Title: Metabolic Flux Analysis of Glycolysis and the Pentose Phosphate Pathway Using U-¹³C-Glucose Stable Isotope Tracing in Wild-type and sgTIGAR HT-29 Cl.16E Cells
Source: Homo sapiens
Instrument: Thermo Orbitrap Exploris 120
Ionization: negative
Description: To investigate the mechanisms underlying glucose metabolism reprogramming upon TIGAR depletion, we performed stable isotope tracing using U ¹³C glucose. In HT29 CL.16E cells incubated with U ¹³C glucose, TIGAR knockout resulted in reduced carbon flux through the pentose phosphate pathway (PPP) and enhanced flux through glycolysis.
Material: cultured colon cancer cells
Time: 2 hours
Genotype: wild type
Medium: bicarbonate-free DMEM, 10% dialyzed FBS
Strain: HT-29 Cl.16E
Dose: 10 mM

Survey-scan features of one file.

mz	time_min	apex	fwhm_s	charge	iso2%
179.0561	3.43	2.5e5	9	-	-
209.0667	3.43	2.4e5	1	-	-
101.0244	3.43	2.4e5	1	-	-
179.8572	3.43	2.4e5	1	-	-
154.9337	3.43	2.4e5	2	-	-
206.0718	3.43	2.3e5	1	-	-
211.0727	3.43	2.3e5	1	-	-
180.8559	3.43	2.3e5	1	-	-
300.9681	3.43	2.1e5	1	-	-
275.0539	3.43	2.1e5	1	-	-
222.0467	3.43	2.1e5	1	-	-
158.8467	3.43	2.1e5	1	-	-
266.0386	3.43	1.9e5	1	-	-
154.8807	3.43	1.9e5	1	-	-
178.8563	3.43	1.8e5	1	-	-
202.0788	3.43	1.8e6	1	1	-
289.0499	3.43	1.7e6	1	-	-
325.0266	3.43	1.3e6	1	-	-
258.9211	3.43	9.8e5	1	-	-
275.9352	3.43	8.2e5	1	-	-
312.9084	3.43	8.1e5	1	-	-
96.9696	3.43	8.0e5	1	-	-
203.0866	3.43	7.5e5	1	-	-
319.0065	3.43	6.8e5	1	-	-
277.9313	3.43	5.2e5	1	-	-
288.0535	3.43	5.0e5	1	-	-
327.0236	3.43	4.8e5	1	-	-
158.9391	3.43	4.7e5	1	-	-
197.9579	3.43	4.5e5	1	-	-
146.8668	3.43	4.4e5	1	-	-
241.0013	3.43	4.3e5	1	-	-
144.8697	3.43	4.0e5	1	-	-
80.9652	3.43	3.8e5	1	-	-
99.9258	3.43	3.7e5	1	-	-
191.0197	3.43	3.6e5	1	-	-
201.0710	3.43	3.2e5	1	-	-
154.9474	3.43	3.1e5	1	-	-
271.0394	3.43	3.0e5	1	-	-
199.9539	3.43	2.9e5	1	-	-
321.0036	3.43	2.9e5	1	-	-
324.0302	3.43	2.5e5	1	-	-
200.9511	3.43	2.5e5	1	-	-
172.9579	3.43	2.3e5	1	-	-
278.9282	3.43	2.1e5	1	-	-
265.0192	3.43	2.1e5	1	-	-
167.8349	3.44	8.3e5	1	-	-
140.9759	3.44	2.7e5	1	-	-
92.0345	3.44	8.6e5	3	-	-
140.9758	3.46	3.3e5	1	-	-
117.0196	3.46	3.8e5	2	-	-
136.8632	3.47	8.3e5	2	-	-
193.9791	3.48	2.5e5	10	-	-
838.0059	3.48	4.0e5	8	-	-
185.0762	3.48	2.1e5	4	-	-
82.9541	3.50	7.3e5	4	-	-
70.9461	3.50	3.5e5	11	-	-
168.9894	3.50	9.5e5	3	1	-
195.9761	3.50	3.0e5	11	-	-
179.0561	3.50	2.3e5	3	-	-
92.0345	3.50	1.2e6	4	-	-
126.0310	3.50	4.2e5	11	-	-
838.6716	3.50	2.7e5	2	-	-
837.3402	3.50	2.1e5	7	-	-
225.9338	3.50	2.0e5	6	-	-
980.6788	3.51	2.8e5	2	-	-
695.3325	3.51	2.0e5	9	-	-
128.0323	3.51	6.1e5	2	-	-
836.6742	3.52	2.0e5	6	-	-
835.3428	3.52	1.9e5	3	-	-
171.0775	3.52	2.6e5	10	-	-
170.0459	3.52	2.1e5	7	-	-
158.0823	3.52	1.8e5	11	-	-
94.9251	3.53	1.8e6	3	-	-
82.9541	3.53	9.1e5	3	-	-
160.8423	3.53	1.4e6	1	-	-
136.8632	3.53	1.3e6	7	-	-
134.8662	3.54	1.3e6	8	-	-
178.8588	3.54	2.9e5	4	-	-
138.8602	3.54	2.7e5	7	-	-
118.9926	3.54	1.9e6	9	-	-
99.9258	3.54	1.0e6	9	-	-
187.0976	3.54	4.4e5	9	-	-
84.9907	3.54	3.4e5	5	-	-
302.0662	3.54	2.0e5	7	-	-
73.0295	3.55	1.2e6	5	-	-
142.0510	3.55	1.0e6	11	-	-
100.0404	3.55	6.0e5	9	-	-
131.0350	3.55	6.0e5	8	-	-
146.0458	3.55	5.7e5	2	-	-
87.0451	3.55	2.8e5	9	-	-
165.0193	3.55	2.3e5	8	-	-
105.0193	3.55	4.3e5	8	-	-
173.0819	3.55	2.2e5	5	-	-
121.0296	3.55	2.2e5	11	-	-
72.9431	3.55	2.1e5	11	-	-
151.0262	3.55	2.0e5	8	-	-
168.9893	3.55	1.3e6	4	1	-
135.0312	3.55	5.3e5	3	-	-
145.0507	3.55	4.0e5	7	-	-
129.0324	3.55	3.9e5	6	-	-
84.9512	3.55	3.6e5	9	-	-
944.0129	3.55	3.2e5	3	-	-
82.0298	3.55	2.1e5	5	-	-
102.0197	3.56	8.5e5	6	-	-
84.0455	3.56	4.6e5	5	-	-
180.8595	3.56	4.5e5	2	-	-
211.0725	3.56	4.0e5	8	-	-
84.9907	3.56	3.0e5	7	-	-
221.9581	3.56	2.8e5	3	-	-
131.0453	3.56	2.2e5	4	-	-
112.0153	3.56	2.2e5	5	-	-
481.9774	3.56	2.0e5	7	-	-
144.0303	3.56	1.9e5	6	-	-
198.9543	3.56	9.7e5	3	-	-
148.0525	3.56	6.7e5	1	-	-
130.0510	3.56	4.8e5	12	-	-
192.0336	3.56	3.4e5	3	-	-
839.0044	3.56	2.5e5	5	-	-
223.9551	3.56	2.2e5	3	-	-
872.6752	3.56	1.8e5	4	-	-
92.0345	3.57	1.4e6	2	-	-
168.9895	3.57	1.1e6	2	1	-
318.9798	3.57	7.5e5	10	-	-
88.0404	3.57	7.3e5	12	-	-
78.9591	3.57	7.3e5	7	-	-
140.9759	3.57	3.6e5	9	-	-
118.0419	3.57	3.6e5	1	-	-
99.0088	3.57	2.9e5	8	-	-
96.9696	3.57	1.0e6	6	-	-
84.0455	3.57	5.3e5	2	-	-
836.0086	3.57	3.0e5	6	-	-
134.8973	3.57	2.4e5	4	-	-
268.8009	3.57	2.4e5	3	-	-
104.0353	3.58	5.0e5	3	-	-
203.0673	3.58	3.2e5	3	-	-
320.0069	3.58	2.6e5	1	-	-
176.8591	3.58	1.9e5	4	-	-
198.9543	3.58	1.1e6	3	-	-
145.0619	3.58	3.1e5	11	-	-
159.0411	3.58	2.9e5	3	-	-
217.0830	3.58	2.8e5	2	-	-
87.9726	3.58	2.4e5	10	-	-
88.0040	3.58	2.1e5	12	-	-
154.9474	3.58	2.0e5	6	-	-
220.0930	3.59	1.3e6	2	-	-
82.9541	3.59	8.1e5	4	-	-
98.0247	3.59	7.9e5	8	-	-
80.9652	3.59	6.4e5	4	-	-
72.0455	3.59	3.3e5	5	-	-
326.0269	3.59	2.6e5	4	-	-
197.9580	3.59	2.9e5	5	-	-
111.0200	3.59	2.3e5	11	-	-
182.9299	3.59	3.0e5	2	-	-
135.8948	3.60	1.1e6	4	-	-
258.9210	3.60	5.3e5	5	-	-
265.0192	3.60	3.0e5	4	-	-
216.9649	3.60	2.6e5	5	-	-
169.8315	3.60	2.1e5	4	-	-
284.7749	3.60	2.0e5	3	-	-
111.0088	3.60	1.9e5	5	-	-
319.0065	3.60	1.3e6	5	-	-
327.0237	3.60	8.3e5	4	-	-
220.0496	3.60	7.1e5	6	-	-
288.0536	3.60	5.5e5	5	-	-
318.0101	3.60	3.7e5	5	-	-
372.1290	3.60	2.9e5	4	-	-
201.0710	3.60	2.9e5	7	-	-
361.0071	3.60	2.6e5	3	-	-
378.1491	3.60	2.4e5	4	-	-
277.9313	3.60	2.3e5	3	-	-
179.8571	3.60	1.9e5	5	-	-
302.7460	3.60	1.8e5	3	-	-
289.0500	3.61	1.9e6	5	-	-
283.0298	3.61	1.4e6	5	-	-
276.9316	3.61	1.2e6	4	-	-
373.1254	3.61	8.7e5	5	-	-
96.9221	3.61	7.5e5	5	-	-
168.8320	3.61	7.1e5	4	-	-
158.9391	3.61	5.7e5	6	-	-
321.0035	3.61	5.1e5	4	-	-
324.0303	3.61	4.5e5	4	-	-
312.9083	3.61	4.2e5	4	1	42
275.9352	3.61	3.7e5	4	-	-
133.0142	3.61	3.6e5	8	-	-
176.8592	3.61	2.6e5	2	-	-
330.9190	3.61	2.1e5	3	-	-
243.0623	3.61	2.0e5	7	-	-
339.0559	3.61	1.9e5	2	-	-
658.4324	3.61	1.8e5	2	-	-
166.8366	3.61	1.1e6	5	-	-
379.1455	3.61	6.4e5	5	-	-
191.0197	3.61	4.8e5	5	-	-
232.9247	3.61	4.3e5	5	-	-
282.0335	3.61	4.2e5	4	-	-
271.0394	3.61	3.3e5	5	-	-
209.1547	3.61	3.3e5	12	-	-
242.7902	3.61	3.2e5	2	-	-
367.1052	3.61	3.0e5	4	-	-
283.0808	3.61	2.7e5	5	-	-
598.4764	3.61	2.3e5	1	-	-
